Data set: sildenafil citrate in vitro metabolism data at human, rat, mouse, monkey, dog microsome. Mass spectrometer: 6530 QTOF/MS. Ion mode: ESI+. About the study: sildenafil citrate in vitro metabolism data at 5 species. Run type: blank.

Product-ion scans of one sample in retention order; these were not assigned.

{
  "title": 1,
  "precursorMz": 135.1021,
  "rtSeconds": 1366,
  "mzs": [100.951, 106.063, 109.010, 109.082, 120.082, 120.127, 121.082],
  "intensities": [100.0, 37.0, 98.5, 9.3, 47.0, 7.2, 51.5]
}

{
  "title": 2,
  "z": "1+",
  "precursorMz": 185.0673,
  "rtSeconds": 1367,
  "mzs": [100.956, 102.948, 104.956, 110.005, 112.920, 112.963, 120.952, 124.943, 128.066, 148.936],
  "intensities": [100.0, 73.1, 16.7, 25.6, 31.8, 12.2, 47.1, 37.7, 37.9, 24.2]
}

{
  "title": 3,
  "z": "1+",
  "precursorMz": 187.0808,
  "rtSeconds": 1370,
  "mzs": [100.956, 101.022, 102.947, 103.959, 108.960, 111.966, 120.967, 122.937, 128.967, 142.893],
  "intensities": [100.0, 22.0, 27.7, 16.3, 21.2, 11.3, 23.3, 44.9, 11.9, 20.1]
}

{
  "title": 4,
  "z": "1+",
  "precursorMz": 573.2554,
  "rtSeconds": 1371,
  "mzs": [271.111, 325.128, 343.138, 344.139, 402.147, 485.209, 501.236, 502.243, 503.234, 573.257],
  "intensities": [1.7, 3.1, 36.7, 7.6, 2.1, 1.8, 15.4, 4.3, 2.2, 100.0]
}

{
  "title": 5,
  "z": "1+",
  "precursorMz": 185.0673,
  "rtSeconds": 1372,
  "mzs": [100.957, 102.959, 104.954, 106.970, 116.967, 122.945, 128.965, 130.062, 138.909, 142.957],
  "intensities": [100.0, 14.3, 16.1, 16.0, 10.0, 10.8, 21.3, 12.0, 24.7, 21.0]
}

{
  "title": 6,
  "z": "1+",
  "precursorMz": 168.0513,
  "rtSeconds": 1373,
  "mzs": [100.925, 101.086, 101.969, 102.949, 104.933, 105.034, 105.079, 112.971, 137.837, 163.038],
  "intensities": [28.1, 5.8, 20.8, 32.9, 6.8, 100.0, 9.2, 19.1, 6.3, 5.8]
}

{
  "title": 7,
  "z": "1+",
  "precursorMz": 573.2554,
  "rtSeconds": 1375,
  "mzs": [100.048, 271.120, 343.138, 344.144, 345.137, 368.870, 457.199, 501.232, 502.235, 573.255],
  "intensities": [2.9, 4.0, 35.6, 8.8, 2.0, 2.0, 2.4, 16.1, 6.7, 100.0]
}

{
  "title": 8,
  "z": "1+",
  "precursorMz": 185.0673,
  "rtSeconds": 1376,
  "mzs": [100.956, 102.093, 102.948, 105.957, 111.941, 122.949, 126.045, 134.958, 160.905, 162.919],
  "intensities": [100.0, 35.4, 21.8, 15.9, 16.6, 16.5, 14.9, 15.1, 15.9, 33.1]
}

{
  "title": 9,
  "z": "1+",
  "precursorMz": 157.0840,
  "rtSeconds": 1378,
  "mzs": [100.952, 101.017, 102.009, 115.051, 125.929, 129.013, 144.870],
  "intensities": [80.7, 6.2, 36.4, 100.0, 27.3, 9.6, 9.1]
}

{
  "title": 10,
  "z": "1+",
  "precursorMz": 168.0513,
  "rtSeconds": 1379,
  "mzs": [100.956, 101.952, 102.952, 111.972, 129.020, 129.961, 160.912],
  "intensities": [100.0, 71.6, 33.4, 16.1, 11.7, 24.1, 15.4]
}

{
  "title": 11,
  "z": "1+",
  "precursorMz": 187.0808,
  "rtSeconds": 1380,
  "mzs": [100.926, 100.967, 103.959, 104.923, 107.928, 116.059, 122.933, 127.016, 142.930, 160.923],
  "intensities": [24.6, 42.6, 100.0, 21.0, 29.6, 19.8, 43.8, 19.0, 42.3, 67.0]
}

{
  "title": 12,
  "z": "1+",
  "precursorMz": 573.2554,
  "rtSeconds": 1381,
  "mzs": [271.112, 325.125, 343.135, 344.134, 457.199, 485.204, 496.775, 501.231, 502.235, 573.254],
  "intensities": [5.5, 1.9, 32.7, 4.7, 1.3, 2.4, 2.0, 15.8, 5.6, 100.0]
}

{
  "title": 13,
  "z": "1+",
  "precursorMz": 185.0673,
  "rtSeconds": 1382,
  "mzs": [100.952, 102.948, 103.950, 104.949, 120.961, 121.946, 128.963, 131.069, 132.956, 160.913],
  "intensities": [53.7, 52.0, 14.9, 39.2, 100.0, 17.8, 24.3, 13.8, 19.2, 18.9]
}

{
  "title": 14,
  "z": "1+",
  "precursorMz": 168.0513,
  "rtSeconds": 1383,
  "mzs": [101.879, 103.958, 106.069, 108.967, 108.991, 120.964, 121.041, 121.097, 122.110, 132.925],
  "intensities": [7.9, 28.4, 44.4, 31.1, 37.0, 100.0, 7.9, 7.7, 10.6, 7.6]
}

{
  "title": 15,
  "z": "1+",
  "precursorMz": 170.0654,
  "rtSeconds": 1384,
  "mzs": [100.971, 102.949, 105.039, 120.950, 130.952, 140.931, 143.074, 143.832, 165.065, 165.915],
  "intensities": [40.0, 100.0, 22.6, 10.5, 24.0, 43.2, 28.7, 8.6, 21.6, 45.8]
}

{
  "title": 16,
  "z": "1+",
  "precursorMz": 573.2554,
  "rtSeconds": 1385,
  "mzs": [100.048, 253.106, 271.115, 272.118, 325.124, 343.137, 344.136, 501.236, 502.233, 573.254],
  "intensities": [1.1, 2.6, 3.7, 2.1, 2.0, 31.4, 4.7, 10.9, 3.8, 100.0]
}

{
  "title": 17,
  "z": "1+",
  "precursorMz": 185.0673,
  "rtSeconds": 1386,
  "mzs": [100.956, 101.964, 102.963, 103.944, 120.953, 122.943, 124.934, 130.957, 144.934, 154.891],
  "intensities": [77.0, 32.8, 40.8, 28.8, 38.9, 36.5, 28.1, 100.0, 37.8, 43.0]
}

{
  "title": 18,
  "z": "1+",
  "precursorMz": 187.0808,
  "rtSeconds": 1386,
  "mzs": [100.957, 101.019, 101.959, 102.949, 104.927, 116.968, 122.946, 128.960, 142.926, 144.931],
  "intensities": [100.0, 29.6, 82.6, 97.2, 50.5, 33.1, 45.0, 47.4, 33.7, 37.0]
}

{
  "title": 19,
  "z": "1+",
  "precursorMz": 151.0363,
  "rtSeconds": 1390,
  "mzs": [100.956, 101.955, 114.929, 124.042, 124.959, 134.846],
  "intensities": [100.0, 28.3, 6.9, 6.2, 24.0, 7.5]
}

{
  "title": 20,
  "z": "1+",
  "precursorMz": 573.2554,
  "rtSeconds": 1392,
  "mzs": [271.116, 290.121, 325.122, 343.139, 344.138, 485.208, 501.234, 502.236, 503.240, 573.254],
  "intensities": [3.4, 1.4, 1.4, 32.1, 5.3, 2.8, 15.0, 3.9, 1.4, 100.0]
}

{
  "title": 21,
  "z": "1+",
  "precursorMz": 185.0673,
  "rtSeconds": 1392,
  "mzs": [100.960, 101.954, 101.977, 105.074, 116.919, 121.065, 142.968, 152.866, 171.222, 177.213],
  "intensities": [100.0, 22.3, 7.4, 28.7, 9.1, 45.5, 28.6, 8.1, 8.1, 7.3]
}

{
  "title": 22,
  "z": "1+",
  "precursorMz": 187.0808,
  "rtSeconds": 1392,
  "mzs": [100.956, 101.022, 102.091, 102.958, 103.962, 104.954, 125.937, 126.963, 160.932, 162.919],
  "intensities": [68.2, 44.3, 20.4, 28.8, 100.0, 36.7, 41.1, 69.8, 24.5, 21.2]
}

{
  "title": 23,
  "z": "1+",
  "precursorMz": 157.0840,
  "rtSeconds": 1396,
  "mzs": [102.941, 115.059, 119.954, 120.091, 120.951, 121.089, 123.165, 132.975, 133.035, 150.954],
  "intensities": [22.4, 26.8, 40.5, 5.3, 100.0, 5.9, 8.8, 7.3, 49.9, 36.3]
}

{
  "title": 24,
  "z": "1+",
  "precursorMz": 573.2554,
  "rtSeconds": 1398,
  "mzs": [271.115, 289.128, 343.138, 344.139, 413.175, 457.207, 501.230, 502.237, 504.253, 573.254],
  "intensities": [2.5, 1.3, 32.6, 5.4, 1.0, 0.8, 11.5, 2.7, 0.9, 100.0]
}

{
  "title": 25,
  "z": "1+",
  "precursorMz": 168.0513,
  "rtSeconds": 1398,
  "mzs": [102.949, 103.057, 104.080, 108.960, 120.952, 128.955, 129.966, 130.070, 131.906, 142.926],
  "intensities": [59.9, 100.0, 11.0, 45.1, 99.3, 62.9, 77.7, 16.0, 12.9, 36.2]
}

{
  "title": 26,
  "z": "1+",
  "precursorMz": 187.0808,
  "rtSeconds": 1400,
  "mzs": [100.957, 101.954, 105.996, 106.919, 112.968, 116.975, 124.952, 136.902, 139.924, 143.925],
  "intensities": [100.0, 38.7, 11.1, 59.4, 16.2, 16.0, 21.2, 18.8, 34.3, 14.6]
}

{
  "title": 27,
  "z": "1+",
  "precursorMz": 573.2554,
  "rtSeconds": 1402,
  "mzs": [253.102, 271.114, 325.119, 343.137, 344.137, 414.177, 457.211, 501.234, 502.235, 573.254],
  "intensities": [2.3, 5.4, 1.9, 32.3, 5.0, 1.4, 1.5, 12.2, 2.9, 100.0]
}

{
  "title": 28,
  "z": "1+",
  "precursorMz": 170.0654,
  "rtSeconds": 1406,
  "mzs": [102.943, 115.056, 115.094, 117.150, 120.959, 123.929, 128.973, 139.978],
  "intensities": [72.9, 15.4, 14.4, 8.6, 42.6, 100.0, 11.2, 8.9]
}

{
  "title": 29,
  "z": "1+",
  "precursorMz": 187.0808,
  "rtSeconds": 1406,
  "mzs": [102.091, 102.952, 103.952, 105.074, 112.972, 122.949, 128.927, 130.903, 133.894, 161.910],
  "intensities": [87.9, 59.6, 63.9, 42.6, 29.9, 78.6, 100.0, 91.9, 50.6, 66.7]
}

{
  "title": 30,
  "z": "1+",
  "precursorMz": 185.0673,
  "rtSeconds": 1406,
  "mzs": [100.958, 102.953, 114.972, 120.961, 127.934, 140.938, 142.930, 144.078, 144.927, 160.929],
  "intensities": [100.0, 52.1, 40.1, 37.2, 23.4, 59.1, 50.5, 39.1, 68.3, 35.9]
}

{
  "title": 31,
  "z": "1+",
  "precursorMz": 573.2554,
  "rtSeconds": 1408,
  "mzs": [253.102, 271.115, 289.132, 343.136, 344.141, 456.796, 485.198, 501.229, 502.240, 573.253],
  "intensities": [1.4, 3.8, 1.1, 30.8, 5.8, 1.3, 3.7, 13.9, 3.3, 100.0]
}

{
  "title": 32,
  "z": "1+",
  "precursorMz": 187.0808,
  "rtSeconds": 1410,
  "mzs": [100.956, 102.964, 103.954, 104.951, 110.952, 126.939, 142.921, 144.926, 152.053, 162.899],
  "intensities": [100.0, 40.1, 39.9, 11.3, 26.1, 40.5, 15.9, 23.1, 13.4, 13.9]
}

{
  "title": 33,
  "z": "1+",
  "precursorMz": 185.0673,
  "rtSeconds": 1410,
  "mzs": [100.958, 102.943, 126.932, 128.963, 134.902, 140.926, 145.093, 167.839, 170.104, 173.198],
  "intensities": [100.0, 83.2, 49.6, 53.3, 16.6, 59.3, 8.9, 7.0, 39.2, 6.8]
}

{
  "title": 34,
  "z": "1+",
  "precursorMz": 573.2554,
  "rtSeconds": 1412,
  "mzs": [253.111, 271.116, 343.136, 344.138, 345.138, 485.202, 501.234, 502.234, 503.244, 573.254],
  "intensities": [1.2, 1.6, 28.2, 3.7, 1.4, 2.1, 9.8, 3.0, 1.8, 100.0]
}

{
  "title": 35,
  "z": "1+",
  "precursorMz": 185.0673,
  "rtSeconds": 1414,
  "mzs": [103.950, 104.923, 121.993, 123.936, 124.932, 128.065, 138.909, 140.934, 144.920, 155.050],
  "intensities": [49.3, 66.9, 59.4, 59.5, 80.5, 100.0, 84.5, 68.5, 54.7, 63.8]
}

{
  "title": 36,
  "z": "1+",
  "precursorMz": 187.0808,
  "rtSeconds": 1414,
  "mzs": [100.954, 101.020, 101.944, 101.966, 103.962, 104.944, 109.958, 114.961, 122.961, 130.953],
  "intensities": [100.0, 30.7, 41.2, 29.9, 15.4, 24.3, 13.2, 26.1, 12.2, 33.9]
}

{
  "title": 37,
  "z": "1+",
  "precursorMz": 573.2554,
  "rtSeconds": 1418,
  "mzs": [253.103, 271.117, 307.160, 325.124, 343.138, 344.143, 485.198, 501.233, 502.241, 573.254],
  "intensities": [1.2, 3.3, 1.1, 1.7, 30.9, 5.4, 1.5, 15.6, 3.7, 100.0]
}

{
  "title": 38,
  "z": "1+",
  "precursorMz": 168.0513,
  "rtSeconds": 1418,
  "mzs": [104.862, 105.114, 105.962, 107.963, 109.135, 126.861, 126.927, 134.162, 154.062],
  "intensities": [25.2, 16.2, 71.5, 100.0, 18.3, 17.1, 46.7, 14.6, 52.5]
}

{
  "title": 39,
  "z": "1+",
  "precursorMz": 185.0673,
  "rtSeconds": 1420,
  "mzs": [100.958, 102.953, 108.960, 122.957, 123.928, 124.943, 138.914, 142.932, 144.894, 157.880],
  "intensities": [100.0, 46.4, 10.7, 75.4, 10.3, 11.1, 16.7, 19.0, 17.1, 29.5]
}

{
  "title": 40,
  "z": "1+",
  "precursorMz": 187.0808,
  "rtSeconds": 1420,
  "mzs": [100.959, 103.007, 104.958, 109.965, 124.935, 126.937, 131.921, 144.929, 148.918, 154.914],
  "intensities": [100.0, 29.8, 16.9, 46.8, 71.5, 43.7, 17.0, 31.2, 14.7, 16.8]
}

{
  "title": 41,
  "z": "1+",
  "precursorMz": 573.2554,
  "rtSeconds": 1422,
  "mzs": [253.100, 271.114, 343.136, 344.144, 456.817, 485.203, 501.234, 502.240, 503.226, 573.256],
  "intensities": [1.6, 6.4, 30.6, 4.8, 1.3, 2.1, 12.3, 4.2, 1.9, 100.0]
}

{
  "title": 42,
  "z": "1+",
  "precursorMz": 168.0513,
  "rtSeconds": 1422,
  "mzs": [100.954, 102.955, 108.969, 110.957, 111.084, 112.986, 115.015, 120.945, 126.137, 155.890],
  "intensities": [12.8, 43.7, 10.4, 73.7, 5.5, 6.8, 6.1, 100.0, 6.1, 22.6]
}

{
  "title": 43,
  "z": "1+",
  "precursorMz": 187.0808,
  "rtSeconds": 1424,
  "mzs": [100.969, 101.019, 102.942, 104.048, 104.960, 118.965, 122.934, 124.928, 128.940, 145.078],
  "intensities": [100.0, 23.6, 56.4, 25.5, 71.0, 25.5, 29.0, 28.5, 31.2, 24.9]
}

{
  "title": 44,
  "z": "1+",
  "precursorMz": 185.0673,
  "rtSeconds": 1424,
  "mzs": [100.951, 101.958, 103.042, 116.970, 120.956, 122.014, 122.947, 124.942, 126.941, 138.953],
  "intensities": [77.4, 27.5, 59.4, 36.9, 30.5, 100.0, 23.2, 25.1, 27.1, 63.0]
}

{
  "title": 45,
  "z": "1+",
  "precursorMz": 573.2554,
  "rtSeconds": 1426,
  "mzs": [253.108, 271.114, 343.139, 344.142, 345.149, 485.200, 501.232, 502.234, 503.231, 573.255],
  "intensities": [1.5, 4.4, 29.6, 6.8, 1.2, 1.8, 15.4, 4.7, 1.2, 100.0]
}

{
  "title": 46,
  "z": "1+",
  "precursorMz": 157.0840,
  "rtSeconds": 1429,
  "mzs": [100.070, 100.953, 110.899, 112.857, 120.962, 129.022, 145.885],
  "intensities": [7.6, 100.0, 30.5, 10.6, 12.1, 9.2, 8.8]
}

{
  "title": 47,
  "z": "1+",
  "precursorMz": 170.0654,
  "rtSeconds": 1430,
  "mzs": [102.944, 106.965, 109.961, 114.090, 119.958, 130.018, 130.959, 142.940, 154.903, 156.082],
  "intensities": [31.6, 35.2, 100.0, 34.4, 19.3, 34.4, 39.1, 11.5, 70.2, 23.0]
}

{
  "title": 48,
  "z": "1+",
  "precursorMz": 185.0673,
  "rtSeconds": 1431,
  "mzs": [100.956, 102.952, 103.010, 106.963, 117.067, 123.033, 128.054, 129.067, 132.916, 155.939],
  "intensities": [85.0, 100.0, 46.2, 93.0, 58.3, 35.6, 54.2, 49.2, 94.7, 52.1]
}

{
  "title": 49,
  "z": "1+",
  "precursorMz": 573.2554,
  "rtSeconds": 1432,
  "mzs": [253.105, 271.114, 325.132, 343.139, 344.139, 408.805, 485.199, 501.236, 502.235, 573.255],
  "intensities": [2.0, 3.7, 1.4, 26.9, 5.1, 1.3, 2.5, 13.0, 3.5, 100.0]
}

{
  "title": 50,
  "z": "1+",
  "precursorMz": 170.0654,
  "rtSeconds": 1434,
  "mzs": [103.957, 106.041, 110.854, 120.952, 129.955, 134.029, 142.938, 143.085, 148.155, 162.009],
  "intensities": [19.4, 45.7, 10.9, 84.1, 37.8, 12.9, 100.0, 12.1, 10.4, 10.9]
}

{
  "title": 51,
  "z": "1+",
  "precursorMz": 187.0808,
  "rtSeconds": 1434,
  "mzs": [100.956, 102.956, 103.010, 103.111, 103.956, 104.935, 105.020, 110.965, 126.927, 160.927],
  "intensities": [100.0, 8.5, 8.0, 11.5, 15.2, 23.2, 21.4, 8.0, 32.6, 11.0]
}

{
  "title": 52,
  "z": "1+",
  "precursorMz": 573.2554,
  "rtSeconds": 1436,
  "mzs": [253.102, 271.116, 322.821, 343.135, 344.139, 345.137, 485.203, 501.226, 502.233, 573.253],
  "intensities": [2.1, 4.7, 1.2, 39.7, 6.3, 1.1, 1.5, 13.9, 3.0, 100.0]
}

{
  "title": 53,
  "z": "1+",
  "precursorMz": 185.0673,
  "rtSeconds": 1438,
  "mzs": [100.959, 101.957, 102.940, 106.967, 120.948, 126.938, 144.914, 146.928, 159.803, 160.927],
  "intensities": [100.0, 27.8, 26.9, 12.2, 26.9, 11.1, 13.6, 10.5, 6.9, 17.6]
}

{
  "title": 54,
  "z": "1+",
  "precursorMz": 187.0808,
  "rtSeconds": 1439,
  "mzs": [100.955, 103.952, 115.054, 122.939, 128.061, 128.958, 130.958, 144.931, 160.922, 170.018],
  "intensities": [100.0, 17.9, 6.4, 7.5, 32.5, 23.2, 4.7, 13.5, 16.6, 4.3]
}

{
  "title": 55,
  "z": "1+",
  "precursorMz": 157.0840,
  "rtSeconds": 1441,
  "mzs": [120.955, 121.071, 124.028, 138.952, 144.071, 144.926],
  "intensities": [43.5, 7.5, 100.0, 15.0, 15.0, 14.0]
}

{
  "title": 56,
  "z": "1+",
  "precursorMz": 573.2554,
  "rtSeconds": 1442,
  "mzs": [271.117, 325.127, 343.137, 344.138, 485.198, 486.199, 501.231, 502.243, 503.236, 573.253],
  "intensities": [3.5, 1.3, 31.1, 6.5, 2.2, 2.3, 10.7, 3.9, 1.6, 100.0]
}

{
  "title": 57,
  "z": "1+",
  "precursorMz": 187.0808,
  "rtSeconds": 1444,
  "mzs": [100.957, 101.953, 102.994, 106.967, 109.958, 117.992, 134.956, 142.936, 146.012, 162.932],
  "intensities": [67.2, 28.1, 32.2, 17.9, 38.8, 74.2, 50.1, 100.0, 17.6, 37.6]
}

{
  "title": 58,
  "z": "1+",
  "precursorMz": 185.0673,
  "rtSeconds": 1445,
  "mzs": [100.953, 102.093, 102.930, 102.952, 120.954, 126.964, 129.018, 141.932, 142.938, 147.922],
  "intensities": [100.0, 50.6, 36.8, 55.5, 49.8, 47.6, 72.2, 33.4, 35.1, 75.0]
}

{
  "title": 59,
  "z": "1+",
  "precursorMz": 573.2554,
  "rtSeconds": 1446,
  "mzs": [253.103, 271.116, 325.127, 337.793, 343.138, 344.138, 485.199, 501.233, 502.233, 573.255],
  "intensities": [2.0, 3.6, 1.5, 1.0, 29.4, 4.6, 1.6, 14.2, 4.1, 100.0]
}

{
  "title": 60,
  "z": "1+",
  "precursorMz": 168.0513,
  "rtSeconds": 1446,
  "mzs": [102.956, 104.012, 107.048, 109.969, 109.998, 110.952, 112.118, 122.963, 132.905, 152.181],
  "intensities": [100.0, 38.9, 34.4, 20.7, 11.3, 19.1, 8.0, 25.0, 26.7, 8.7]
}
